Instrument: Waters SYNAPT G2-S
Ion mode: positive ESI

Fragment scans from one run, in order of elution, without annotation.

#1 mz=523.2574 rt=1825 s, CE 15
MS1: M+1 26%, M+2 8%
m/e: 114.0378 124.0765 166.0861 192.0423 193.0457 210.0531 222.0525 243.1170 264.0627 265.0656 323.0816 341.0928 342.0962 343.0897
Relative intensity: 15 8 10 79 6 6 13 10 88 7 15 100 13 5

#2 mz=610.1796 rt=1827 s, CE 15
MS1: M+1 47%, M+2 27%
m/e: 147.0672 149.0435 207.0301 221.0856 222.0837 267.0009 281.0512 282.0479 355.0686 356.0676 357.0700 400.9864 402.9790 489.0509
Relative intensity: 12 20 17 63 10 65 52 17 100 22 17 23 20 10

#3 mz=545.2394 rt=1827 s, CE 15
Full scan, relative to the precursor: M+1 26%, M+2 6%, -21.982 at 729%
m/e: 188.1961 205.0249 252.2345 311.0938 312.0530 353.2205 354.2252 355.2254 363.2078 435.2616 436.2710 465.2669 465.2790 545.2375
Relative intensity: 7 7 8 10 6 73 8 6 17 12 11 6 11 100

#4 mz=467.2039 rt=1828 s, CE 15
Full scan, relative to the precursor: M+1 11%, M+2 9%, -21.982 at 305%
m/e: 95.0853 126.0953 198.9649 227.2006 233.2715 242.9551 251.1662 311.0874 342.2829 361.2331 394.2552 405.9119 452.3679 453.3219
Relative intensity: 48 49 62 70 38 47 79 100 35 38 66 49 40 44

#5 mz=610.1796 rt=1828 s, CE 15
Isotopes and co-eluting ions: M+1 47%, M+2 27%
m/e: 147.0623 221.0829 265.0214 266.9964 281.0514 283.0480 285.0052 355.0672 355.0778 356.0667 356.0736 357.0720 400.9793 415.0332
Relative intensity: 20 55 19 52 67 19 29 100 22 24 25 68 46 36

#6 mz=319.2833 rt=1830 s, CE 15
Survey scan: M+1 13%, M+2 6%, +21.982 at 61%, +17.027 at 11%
m/e: 67.0550 91.0557 107.0858 134.0711 143.0849 154.0788 182.0846 200.0793 203.0869 241.1407 251.1636 281.0270 302.7810 304.2700
Relative intensity: 74 60 63 56 81 100 51 51 70 84 58 77 60 47

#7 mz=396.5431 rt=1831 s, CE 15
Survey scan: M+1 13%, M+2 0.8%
m/e: 81.0741 136.0643 277.2362 279.7040 296.2973 298.9259 300.8865 311.2978 322.0277 371.2065 381.2880 381.2951 382.2939 382.3036
Relative intensity: 71 87 47 62 84 39 43 100 53 46 61 59 55 38

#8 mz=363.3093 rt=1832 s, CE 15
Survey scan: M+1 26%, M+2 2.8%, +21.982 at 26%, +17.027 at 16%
m/e: 91.0565 107.0714 155.0815 164.0791 174.0648 191.1816 197.8349 203.1425 216.1401 288.8119 305.2017 323.0972 347.3077 363.3114
Relative intensity: 91 45 54 68 46 55 42 69 40 45 46 49 100 49

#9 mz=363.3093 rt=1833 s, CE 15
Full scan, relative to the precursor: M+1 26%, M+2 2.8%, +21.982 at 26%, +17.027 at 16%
m/e: 78.0470 109.1001 111.0227 117.0903 142.0775 143.0899 145.1018 162.9892 187.1468 194.0403 213.1240 220.9194 237.1616 244.1980
Relative intensity: 49 58 51 91 80 98 73 56 76 96 53 96 100 64

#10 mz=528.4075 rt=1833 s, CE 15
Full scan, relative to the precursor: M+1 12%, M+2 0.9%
m/e: 99.0552 136.0624 184.0974 220.9173 282.8743 298.9290 300.8869 354.0072 380.0805 407.0024 414.9044 433.9820 441.7746 451.9933
Relative intensity: 23 100 20 40 18 65 23 20 19 20 19 21 19 26

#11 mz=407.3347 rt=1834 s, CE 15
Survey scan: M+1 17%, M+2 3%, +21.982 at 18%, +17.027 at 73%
m/e: 69.9581 73.9119 83.0584 84.9050 94.8819 120.0944 135.1157 160.8747 227.1970 282.9141 317.8675 334.1140 351.7181 376.2561
Relative intensity: 45 46 45 59 50 72 48 52 100 44 56 45 48 80

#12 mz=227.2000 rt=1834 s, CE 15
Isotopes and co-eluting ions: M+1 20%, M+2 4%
m/e: 71.0890 103.0758 127.0543 131.0863 141.0708 143.0885 145.0655 149.0611 152.0636 158.1059 158.1236 173.1311 195.1141 227.2038
Relative intensity: 47 48 52 74 91 64 35 55 35 65 42 45 34 100

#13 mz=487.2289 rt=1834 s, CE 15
m/e: 57.0726 136.0607 136.0644 147.0783 218.9636 240.2704 300.8862 316.9394 335.1174 394.4415 395.4402 451.9893 468.9036 487.2279
Relative intensity: 15 76 19 17 19 19 14 25 15 30 19 18 17 100

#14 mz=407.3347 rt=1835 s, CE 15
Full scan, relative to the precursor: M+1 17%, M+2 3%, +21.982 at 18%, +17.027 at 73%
m/e: 145.1050 158.1025 159.1028 227.1840 227.1995 253.1963 257.2032 267.2109 272.0646 332.8939 365.1176 365.2867 372.1924 378.2845
Relative intensity: 31 61 41 32 100 40 44 44 44 53 31 30 31 63

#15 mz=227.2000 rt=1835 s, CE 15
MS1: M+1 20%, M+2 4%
m/e: 77.9891 81.0699 83.0601 107.0864 116.9985 131.0875 136.0376 148.1091 173.0972 184.1180 187.9960 197.1286 227.2014
Relative intensity: 36 34 26 13 22 14 24 17 34 14 24 24 100

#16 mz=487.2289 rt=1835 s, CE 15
m/e: 109.1029 136.0606 214.0694 240.2694 282.8764 298.9296 300.8835 312.0490 372.0291 394.4362 394.4478 395.4457 451.9857 452.0006
Relative intensity: 61 91 44 75 72 83 56 57 55 100 41 44 49 48

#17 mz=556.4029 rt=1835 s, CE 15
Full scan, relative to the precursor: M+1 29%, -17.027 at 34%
m/e: 133.0862 227.1998 228.2035 389.2954 526.6642 539.3718
Relative intensity: 2 100 13 2 2 2

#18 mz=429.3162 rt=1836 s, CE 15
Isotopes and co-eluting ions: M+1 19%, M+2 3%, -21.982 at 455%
m/e: 79.0573 133.0543 147.1188 230.1942 253.1415 295.0927 326.9658 340.1763 349.4121 357.1800 394.9714 396.2647 411.2267 429.3159
Relative intensity: 3 2 2 3 2 3 5 2 2 2 2 2 2 100

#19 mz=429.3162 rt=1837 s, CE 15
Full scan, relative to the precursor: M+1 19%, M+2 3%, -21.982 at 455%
m/e: 81.0684 111.0427 145.0970 159.0159 165.0919 207.1379 305.0883 353.2839 356.1031 398.3371 401.1413 407.3666 408.1829 429.3182
Relative intensity: 3 4 3 4 4 4 4 4 3 4 4 3 4 100

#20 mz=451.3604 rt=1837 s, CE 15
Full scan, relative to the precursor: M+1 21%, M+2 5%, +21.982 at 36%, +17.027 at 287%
m/e: 89.0605 149.0249 149.0998 173.1317 186.0876 220.9156 222.9812 224.0553 227.1998 228.2030 234.1954 241.1113 349.1656 367.1777
Relative intensity: 5 6 5 9 4 6 6 5 100 23 6 7 4 4

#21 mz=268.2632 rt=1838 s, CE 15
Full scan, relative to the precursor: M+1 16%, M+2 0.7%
m/e: 95.0867 109.1015 110.9047 110.9397 144.9816 159.0848 165.9790 171.0797 187.2342 194.0365 197.9904 211.2056 213.0383 268.2628
Relative intensity: 4 3 3 2 2 2 3 2 2 3 2 3 2 100

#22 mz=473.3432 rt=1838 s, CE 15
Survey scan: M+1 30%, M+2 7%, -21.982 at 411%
m/e: 177.0921 273.1336 319.2227 343.8381 361.4004 365.1380 365.7229 376.9557 400.4551 442.3457 445.2223 464.7453 470.0638 473.3419
Relative intensity: 1 2 2 2 1 2 1 2 2 1 1 1 1 100

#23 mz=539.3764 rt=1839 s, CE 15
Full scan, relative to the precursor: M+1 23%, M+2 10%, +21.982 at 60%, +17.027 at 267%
m/e: 73.0493 119.0861 136.0628 227.2004 228.2039 229.2067 243.1155 276.2929 298.9301 300.8851 312.0480 376.9507 513.9417 531.9576
Relative intensity: 8 9 8 100 32 11 15 9 13 20 16 11 12 10

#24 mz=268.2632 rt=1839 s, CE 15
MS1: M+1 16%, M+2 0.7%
m/e: 67.0549 85.1014 95.0853 109.1038 116.0549 165.9799 208.1200 211.2024 213.1626 225.0357 227.1152 239.2168 251.7498 268.2639
Relative intensity: 2 1 1 2 1 1 1 1 1 1 1 1 1 100

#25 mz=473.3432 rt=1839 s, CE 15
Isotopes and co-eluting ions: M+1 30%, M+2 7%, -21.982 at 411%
m/e: 69.0706 99.0052 99.0465 109.0626 199.1253 261.2656 331.0250 358.9465 397.2358 413.7532 416.9547 418.8894 427.7297 473.3439
Relative intensity: 2 2 1 1 1 1 1 1 2 1 1 1 1 100

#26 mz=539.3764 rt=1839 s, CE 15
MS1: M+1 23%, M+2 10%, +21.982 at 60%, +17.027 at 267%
m/e: 136.0602 136.0656 149.0955 197.0423 227.2009 229.2057 250.9897 285.1896 287.2342 330.0650 363.3004 443.7974 526.1376 531.9568
Relative intensity: 20 13 8 6 100 6 7 6 7 6 6 7 6 9

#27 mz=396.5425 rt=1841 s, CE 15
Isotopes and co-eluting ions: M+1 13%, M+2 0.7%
m/e: 136.0618 155.0282 178.1657 224.0217 239.9814 281.2445 296.3001 297.0233 306.2998 343.2791 356.6915 365.0466 381.2883 382.3152
Relative intensity: 100 67 42 52 82 40 90 69 37 52 53 54 63 71

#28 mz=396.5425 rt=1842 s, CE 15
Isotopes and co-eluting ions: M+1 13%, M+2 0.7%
m/e: 98.9842 115.0529 119.0402 136.0630 145.1049 171.1158 173.1402 176.9943 227.2080 268.1799 296.2931 368.3026 381.2906 382.2929
Relative intensity: 79 47 39 84 39 55 53 44 43 52 75 59 100 80

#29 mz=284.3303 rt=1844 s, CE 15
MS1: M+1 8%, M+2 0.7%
m/e: 81.0723 93.0697 107.0164 143.0899 160.0898 161.1301 165.0014 180.0946 180.1042 186.7853 193.0140 199.1127 268.2957 284.3297
Relative intensity: 7 4 4 3 3 3 4 3 3 5 2 3 9 100

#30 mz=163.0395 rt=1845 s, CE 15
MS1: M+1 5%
m/e: 67.0334 89.0401 93.0292 132.9678 133.0280 135.0446 144.0807 150.0217 163.0373 163.0424
Relative intensity: 34 71 67 100 26 54 56 41 25 62

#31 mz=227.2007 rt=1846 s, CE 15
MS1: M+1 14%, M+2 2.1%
m/e: 97.1026 129.0688 135.0928 156.0876 171.0816 171.1165 185.0983 202.0778 212.9198
Relative intensity: 44 100 42 79 51 63 51 54 70

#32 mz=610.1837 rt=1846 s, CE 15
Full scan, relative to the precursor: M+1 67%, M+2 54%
m/e: 147.0657 161.0979 221.0839 266.9999 268.9970 281.0515 355.0641 355.0715 356.0713 357.0729 400.9841 402.9799 559.5189 610.1784
Relative intensity: 26 10 42 100 25 48 63 59 22 13 20 17 10 19

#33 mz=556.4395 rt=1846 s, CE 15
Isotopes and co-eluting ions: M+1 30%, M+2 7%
m/e: 89.0601 133.0877 227.2008 228.1998 228.2051 301.2360 345.2623 539.3726
Relative intensity: 3 6 100 6 17 3 2 2

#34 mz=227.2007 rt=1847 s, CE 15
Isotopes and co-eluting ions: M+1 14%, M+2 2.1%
m/e: 88.0774 93.0600 115.0518 128.0574 159.0765 171.1200 173.1344 175.1442 196.0321 211.1123 227.1976
Relative intensity: 100 56 61 41 73 100 100 68 46 54 88

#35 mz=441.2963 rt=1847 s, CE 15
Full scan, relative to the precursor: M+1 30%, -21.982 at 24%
m/e: 99.0086 101.0248 107.0854 158.0713 162.9674 182.9645 227.0905 235.0236 256.0964 338.3017 339.9876 347.1529 409.3758 441.2936
Relative intensity: 18 16 19 16 17 14 22 18 17 19 18 19 13 100

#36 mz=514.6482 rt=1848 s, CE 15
m/e: 136.0614 136.1669 137.0585 157.0174 232.0844 242.2754 243.1158 282.8765 298.9294 396.8978 422.4593 423.4621 451.1994 509.3668
Relative intensity: 100 24 18 17 24 17 19 23 24 19 23 22 19 18

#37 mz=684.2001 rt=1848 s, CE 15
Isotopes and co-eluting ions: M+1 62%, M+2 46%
m/e: 207.0328 221.0805 221.0888 266.9951 281.0524 341.0156 342.0169 343.0210 355.0698 356.0658 400.9835 429.0893 431.0840 684.2076
Relative intensity: 79 26 30 27 24 100 38 24 40 25 18 42 25 22

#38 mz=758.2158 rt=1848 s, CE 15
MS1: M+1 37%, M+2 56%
m/e: 207.0292 221.0836 222.0861 281.0494 282.0530 283.0466 341.0172 342.0160 355.0674 415.0299 415.0417 429.0875 430.0883 503.1063
Relative intensity: 16 45 23 100 45 21 46 18 20 22 26 29 21 28

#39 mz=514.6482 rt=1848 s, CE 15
m/e: 91.0556 114.0360 136.0614 137.0607 240.2709 243.1168 282.8736 300.8865 312.0524 316.9417 318.8926 391.0672 396.9056 451.9947
Relative intensity: 17 14 100 16 20 20 26 43 18 16 17 20 21 20

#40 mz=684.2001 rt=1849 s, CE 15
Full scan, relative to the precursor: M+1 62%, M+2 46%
m/e: 147.0658 148.0632 207.0321 221.0826 225.0411 227.1949 281.0514 341.0151 342.0186 355.0680 400.9808 429.0861 430.0891 684.2052
Relative intensity: 24 20 62 66 28 28 21 100 36 55 27 72 35 27

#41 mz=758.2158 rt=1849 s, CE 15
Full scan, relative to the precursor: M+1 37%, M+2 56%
m/e: 147.0677 184.0766 207.0337 221.0839 281.0520 282.0496 283.0494 299.0596 326.9650 341.0175 415.0397 429.0919 503.1106 504.1023
Relative intensity: 19 12 28 46 100 28 21 23 31 55 17 17 19 21

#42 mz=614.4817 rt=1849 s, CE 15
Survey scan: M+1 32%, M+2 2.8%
m/e: 85.1023 101.0583 139.9007 236.9978 273.9352 283.0449 290.1277 314.6668 399.7803 466.5531 507.4892 519.0306 581.6224 597.4515
Relative intensity: 67 69 54 55 86 54 64 62 55 66 100 65 72 60

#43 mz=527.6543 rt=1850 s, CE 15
m/e: 89.0275 119.0335 121.0986 136.0641 170.0718 232.0804 254.1669 255.9881 300.8834 312.0482 345.1971 362.3416 396.9018 475.0204
Relative intensity: 25 30 22 100 19 20 23 18 27 28 26 20 35 28

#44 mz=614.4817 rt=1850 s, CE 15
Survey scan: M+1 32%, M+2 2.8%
m/e: 59.0469 125.0987 173.1547 175.1169 182.1557 184.0688 284.3336 357.0692 358.0735 394.7864 397.0578 520.5464 542.1047 614.4838
Relative intensity: 43 56 48 48 70 38 65 100 47 39 38 50 53 64

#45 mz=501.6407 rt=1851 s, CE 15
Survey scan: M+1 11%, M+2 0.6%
m/e: 95.0485 103.0425 136.0613 137.0572 153.0916 166.0847 175.0520 202.9110 208.9751 298.9331 366.9364 378.8070 433.2116 451.9873
Relative intensity: 24 20 100 16 14 14 15 19 15 21 22 16 15 40

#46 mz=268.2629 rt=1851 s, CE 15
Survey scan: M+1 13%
m/e: 90.9953 91.1287 95.0847 144.0873 173.1375 178.0789 183.0856 184.0346 194.9957 213.0361 225.0403 239.0628 241.0713 268.2667
Relative intensity: 30 28 25 39 24 28 27 100 28 44 47 23 72 97

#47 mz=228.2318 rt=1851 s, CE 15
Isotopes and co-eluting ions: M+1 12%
m/e: 50.0768 86.8664 102.0930 119.0833 119.8355 137.0129 151.0379 167.9856 170.9160 175.0146 180.0790 201.0124 222.0666 228.2308
Relative intensity: 4 5 4 5 4 4 7 7 10 8 5 11 4 100

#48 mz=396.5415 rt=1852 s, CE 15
m/e: 123.1149 147.0485 185.8387 193.0998 232.0882 243.7697 245.1039 283.2625 296.2924 337.2829 344.8418 364.7971 381.1805 392.7593
Relative intensity: 60 54 54 52 71 77 55 44 100 48 80 49 58 66

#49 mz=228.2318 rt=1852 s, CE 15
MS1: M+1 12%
m/e: 106.0724 107.0855 116.1071 129.0710 143.0836 143.0866 165.0610 165.0717 173.0570 187.8354 211.0615 226.2148 228.2316
Relative intensity: 4 3 3 4 1 2 2 2 2 2 3 2 100

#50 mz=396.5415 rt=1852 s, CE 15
m/e: 81.0688 107.0903 114.0390 119.0361 136.0584 151.9687 171.0793 182.0491 194.0806 244.1246 293.9985 296.2881 381.2885 384.1035
Relative intensity: 60 48 41 42 49 62 65 30 35 39 45 55 100 39

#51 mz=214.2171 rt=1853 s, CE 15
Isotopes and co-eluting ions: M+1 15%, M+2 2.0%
m/e: 66.9708 96.9398 128.0668 146.1081 157.1034 158.1860 209.2269
Relative intensity: 62 52 45 50 67 71 100

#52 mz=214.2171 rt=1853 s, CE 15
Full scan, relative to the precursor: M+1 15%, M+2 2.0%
m/e: 111.0449 139.9210 143.8493 159.1173 169.1009
Relative intensity: 69 97 100 66 66

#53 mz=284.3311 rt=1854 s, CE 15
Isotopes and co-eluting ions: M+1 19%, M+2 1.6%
m/e: 284.3307
Relative intensity: 100

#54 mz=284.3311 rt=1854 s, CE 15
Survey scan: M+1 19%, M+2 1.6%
m/e: 284.3313
Relative intensity: 100

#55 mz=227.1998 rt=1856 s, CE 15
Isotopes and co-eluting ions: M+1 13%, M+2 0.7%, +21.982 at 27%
m/e: 53.0631 63.9089 71.0868 105.0692 106.1186 115.0892 124.1088 129.0690 140.0338 151.1830 156.8371 169.9089 188.1505 227.2029
Relative intensity: 61 88 85 85 83 91 71 75 70 70 61 100 87 100

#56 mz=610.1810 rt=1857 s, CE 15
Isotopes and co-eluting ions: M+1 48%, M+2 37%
m/e: 73.0477 147.0660 221.0835 222.0855 266.9956 267.0013 267.9987 281.0520 326.9646 355.0688 356.0714 401.9864 509.5645 610.1893
Relative intensity: 14 24 62 15 41 32 23 32 19 100 32 10 16 12

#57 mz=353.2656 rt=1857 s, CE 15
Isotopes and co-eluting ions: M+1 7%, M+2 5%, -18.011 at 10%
m/e: 95.0848 133.0631 161.0957 170.1020 190.0818 219.2019 249.1831 263.0260 274.2357 294.9415 314.2666 322.2775 324.9877 349.9643
Relative intensity: 23 44 100 14 16 14 18 17 19 17 14 18 14 17

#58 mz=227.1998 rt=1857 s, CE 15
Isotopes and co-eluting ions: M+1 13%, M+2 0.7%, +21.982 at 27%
m/e: 81.0703 100.0779 151.0182 166.0706 167.0196 187.0679 187.7996 199.1083 202.0813 227.1973
Relative intensity: 51 56 25 24 39 37 31 77 29 100

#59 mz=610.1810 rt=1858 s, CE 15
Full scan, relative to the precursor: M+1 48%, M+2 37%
m/e: 73.0482 147.0638 221.0806 221.0862 266.9956 267.0018 281.0522 283.0486 326.9707 355.0710 356.0737 357.0625 400.9836 610.1802
Relative intensity: 16 21 51 34 50 48 71 17 16 100 23 13 47 14

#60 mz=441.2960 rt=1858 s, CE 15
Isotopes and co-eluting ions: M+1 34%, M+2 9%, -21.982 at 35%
m/e: 99.0077 128.0652 145.0629 180.9795 215.1765 283.2021 341.0232 342.1139 365.8297 366.1206 373.8810 409.2923 425.7786 441.2952
Relative intensity: 19 10 9 9 7 9 20 13 16 10 8 10 12 100

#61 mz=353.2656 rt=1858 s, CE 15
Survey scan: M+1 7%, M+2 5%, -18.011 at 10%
m/e: 103.0526 105.0668 118.0815 161.0973 176.1209 177.1608 191.0850 194.0302 249.1833 251.9661 267.0033 324.0036 324.9867 336.2347
Relative intensity: 42 47 50 100 34 41 47 35 33 32 35 35 42 41

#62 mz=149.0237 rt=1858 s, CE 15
m/e: 84.0457 95.0517 110.5322
Relative intensity: 45 100 67

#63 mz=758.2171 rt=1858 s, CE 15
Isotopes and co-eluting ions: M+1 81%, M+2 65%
m/e: 147.0663 207.0319 221.0848 281.0505 282.0512 283.0472 326.9634 341.0152 342.0176 355.0662 415.0349 429.0818 503.1054 758.2188
Relative intensity: 46 25 28 100 25 17 22 48 25 24 17 19 20 32

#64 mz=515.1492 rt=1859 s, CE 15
m/e: 119.0369 136.0618 220.9198 243.1172 270.9377 300.8882 312.0482 319.9595 396.8951 409.6979 423.4802 433.3980 451.9871 510.1805
Relative intensity: 16 100 16 17 16 34 18 14 13 12 13 12 21 12

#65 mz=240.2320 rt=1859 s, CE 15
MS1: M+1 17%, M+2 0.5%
m/e: 92.0499 93.0697 95.0869 117.0732 121.0598 129.0703 134.9383 157.8907 170.0746 187.1850 192.9806 195.0141 223.1165 240.2289
Relative intensity: 58 51 30 51 54 100 31 33 28 56 54 31 33 50

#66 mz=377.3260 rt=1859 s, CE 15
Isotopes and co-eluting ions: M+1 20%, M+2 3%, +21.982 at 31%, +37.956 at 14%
m/e: 93.0595 109.1000 171.1217 211.1115 222.1057 227.1863 227.1947 259.1474 265.0672 267.2412 268.3058 270.8907 294.8406 340.3014
Relative intensity: 59 59 56 69 44 54 98 71 100 46 54 47 57 46

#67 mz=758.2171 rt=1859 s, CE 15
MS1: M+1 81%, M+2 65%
m/e: 147.0660 207.0319 221.0837 281.0497 282.0518 326.9662 341.0184 343.0161 355.0683 415.0341 416.0338 429.0845 504.1075 758.2207
Relative intensity: 27 10 22 100 18 18 50 13 12 30 19 21 10 20

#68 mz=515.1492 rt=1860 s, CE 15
m/e: 132.0467 136.0623 220.9187 300.8785 300.8860 304.9424 318.9016 376.9561 379.9742 388.0318 396.9112 422.4737 488.4066 495.9334
Relative intensity: 14 100 19 18 41 14 13 14 20 13 27 35 18 24

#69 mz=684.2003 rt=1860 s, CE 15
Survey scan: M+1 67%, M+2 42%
m/e: 147.0675 207.0312 221.0859 222.0859 341.0157 342.0139 343.0164 355.0672 356.0686 357.0647 400.9879 429.0869 489.0558 684.2011
Relative intensity: 32 51 40 17 96 31 37 74 24 26 17 100 20 41

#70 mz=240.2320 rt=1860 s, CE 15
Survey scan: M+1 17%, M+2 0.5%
m/e: 81.0684 115.0563 128.0614 146.9370 173.1324 178.0805 181.0942 182.0569 185.1348 194.0162 226.0955 229.0876 231.1673 240.2323
Relative intensity: 37 32 34 55 40 61 38 25 20 20 24 32 60 100

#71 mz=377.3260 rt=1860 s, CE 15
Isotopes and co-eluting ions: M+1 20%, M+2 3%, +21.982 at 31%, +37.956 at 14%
m/e: 89.0585 109.1048 127.0152 135.1183 143.1320 159.1179 174.1281 232.9558 243.1166 251.0542 263.0987 265.1484 322.9384 329.9987
Relative intensity: 36 100 63 38 38 45 36 53 36 37 50 46 36 45

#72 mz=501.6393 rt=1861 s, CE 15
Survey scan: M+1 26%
m/e: 96.8600 109.1010 114.0373 136.0623 220.9182 282.8738 298.9298 300.8811 300.8915 312.0440 316.9361 376.9488 445.0206 451.9912
Relative intensity: 24 24 25 100 16 21 18 36 15 37 34 15 16 49

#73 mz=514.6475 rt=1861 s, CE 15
m/e: 95.0877 106.0747 112.0751 114.0377 136.0623 218.9622 220.9168 242.1501 291.2254 296.8965 300.8849 312.0553 380.2639 422.4712
Relative intensity: 13 13 14 15 100 18 27 13 12 13 34 26 14 25

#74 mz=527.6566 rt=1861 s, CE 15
m/e: 136.0610 137.0621 220.9193 254.7242 300.8856 316.9398 338.8274 361.2509 376.9502 451.9922 455.0060 480.3233 502.8860 514.0931
Relative intensity: 100 25 18 29 55 54 25 67 27 22 33 19 21 18

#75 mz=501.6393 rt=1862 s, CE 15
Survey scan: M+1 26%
m/e: 114.0368 136.0602 136.0646 158.9862 208.9780 220.9195 232.0828 282.8737 298.9267 300.8826 300.8907 312.0487 451.9866 451.9980
Relative intensity: 53 100 74 31 26 33 39 32 67 26 39 33 30 29

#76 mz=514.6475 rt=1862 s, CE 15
m/e: 114.0381 136.0628 202.9064 202.9108 220.9194 253.9835 282.8725 300.8857 312.0457 365.0480 421.3412 421.3476 422.4704 451.9966
Relative intensity: 16 100 20 21 30 17 15 15 19 14 13 24 14 13

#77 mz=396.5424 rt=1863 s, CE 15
m/e: 115.0295 173.1021 202.9055 246.1987 255.2120 255.8450 273.7932 283.1864 290.7386 296.2947 363.2574 371.1759 372.0376 381.2939
Relative intensity: 23 35 31 26 26 31 36 26 30 100 26 25 29 56

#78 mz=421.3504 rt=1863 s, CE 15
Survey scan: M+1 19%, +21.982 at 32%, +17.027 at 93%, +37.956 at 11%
m/e: 121.0292 133.8737 135.1205 149.0240 158.0808 182.0904 188.0004 201.1184 260.1982 265.1005 306.3006 341.1146 385.2272 402.3159
Relative intensity: 53 22 37 27 21 27 21 22 20 25 29 34 26 100

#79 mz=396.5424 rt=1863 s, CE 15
m/e: 112.0776 136.0624 136.1797 137.0585 185.0940 210.2602 220.9203 247.2402 262.9787 319.0892 363.2736 381.2828 381.2931 382.2097
Relative intensity: 54 100 52 66 58 82 77 58 61 58 68 70 74 69

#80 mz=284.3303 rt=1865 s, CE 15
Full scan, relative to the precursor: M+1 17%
m/e: 58.0659 62.8963 64.0610 112.8437 117.0706 124.0375 148.0806 202.7823 247.1354 255.0031 257.7484 267.0654 268.2993 284.3303
Relative intensity: 3 3 3 3 4 5 2 3 3 3 5 2 5 100

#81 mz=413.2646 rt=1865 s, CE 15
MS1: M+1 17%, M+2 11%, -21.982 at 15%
m/e: 101.0584 109.1030 170.0457 174.1359 195.1270 243.7952 245.0840 257.1842 301.1308 313.1792 314.1757 340.1942 343.1592 413.2679
Relative intensity: 19 32 17 20 21 22 15 24 31 29 19 23 23 100

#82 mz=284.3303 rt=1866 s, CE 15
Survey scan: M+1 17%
m/e: 76.0300 79.0543 112.9167 135.0809 148.0900 156.0782 157.1846 180.0818 198.0381 213.1591 216.9216 268.0945 269.0987 284.3315
Relative intensity: 1 1 1 3 2 1 2 2 2 1 1 1 1 100

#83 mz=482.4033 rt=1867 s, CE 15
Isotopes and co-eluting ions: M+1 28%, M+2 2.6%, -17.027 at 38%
m/e: 159.0848 174.0676 215.1289 239.1489 245.1552 291.2771 331.6574 344.2429 354.0517 361.2491 361.2582 421.3534 441.2966 442.3048
Relative intensity: 55 55 65 100 77 84 73 71 53 57 75 65 84 76

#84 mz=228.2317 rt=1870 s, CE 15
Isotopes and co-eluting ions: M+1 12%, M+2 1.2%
m/e: 93.0718 115.0528 138.1162 144.1256 165.0639 175.0547 176.0657 177.0692 190.8852 202.0621 203.0729 204.0798 212.2407 228.2322
Relative intensity: 20 30 19 19 15 19 20 100 14 30 52 44 20 70

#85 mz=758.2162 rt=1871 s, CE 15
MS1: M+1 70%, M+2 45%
m/e: 147.0663 149.0445 207.0328 221.0844 266.9967 281.0491 282.0514 326.9663 341.0168 355.0669 429.0921 503.1048 504.1067 758.2145
Relative intensity: 14 12 13 34 16 100 24 22 58 22 12 22 12 31

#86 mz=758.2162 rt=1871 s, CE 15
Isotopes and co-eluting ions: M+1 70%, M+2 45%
m/e: 147.0670 207.0305 221.0847 281.0501 282.0493 283.0478 326.9668 341.0154 342.0200 355.0707 415.0335 429.0821 503.1056 758.2131
Relative intensity: 17 14 29 100 19 13 12 39 8 14 11 12 10 12

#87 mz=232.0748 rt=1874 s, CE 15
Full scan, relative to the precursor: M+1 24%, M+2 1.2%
m/e: 69.0537 90.9952 95.0485 109.1035 131.0842 133.0962 145.0905 173.0857 176.0657 177.1578 187.1264 202.0717 203.0770 232.0719
Relative intensity: 52 27 33 32 49 28 47 28 75 94 62 26 28 100

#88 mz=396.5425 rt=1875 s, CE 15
m/e: 103.0546 124.0775 137.0526 166.0961 172.0522 175.0654 190.9689 192.0737 208.2042 218.9457 296.2930 378.8942 379.1067 381.2857
Relative intensity: 47 66 54 42 43 45 100 64 55 48 70 51 58 48

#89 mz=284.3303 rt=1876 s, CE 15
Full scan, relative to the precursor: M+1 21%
m/e: 84.9591 102.9043 105.0699 116.8610 156.0432 158.9182 201.9106 234.7950 241.9365 256.0038 259.3023 264.1048 269.2995 284.3303
Relative intensity: 3 4 3 3 4 4 4 7 4 4 4 4 3 100

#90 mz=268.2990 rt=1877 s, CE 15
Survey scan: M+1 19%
m/e: 80.9739 120.0536 157.0998 163.1108 179.0018 184.0325 199.0980 213.0326 214.1207 222.1460 225.0368 229.0629 241.0668 268.2990
Relative intensity: 8 11 11 9 14 15 11 13 14 12 11 9 15 100

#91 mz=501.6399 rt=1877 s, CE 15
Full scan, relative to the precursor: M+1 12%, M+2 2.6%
m/e: 119.0349 133.0871 136.0628 202.9081 243.1170 298.9222 300.8851 312.0463 315.9369 316.9410 369.2861 451.9877 452.0031 485.3441
Relative intensity: 20 22 100 21 37 34 67 71 32 35 20 20 26 31
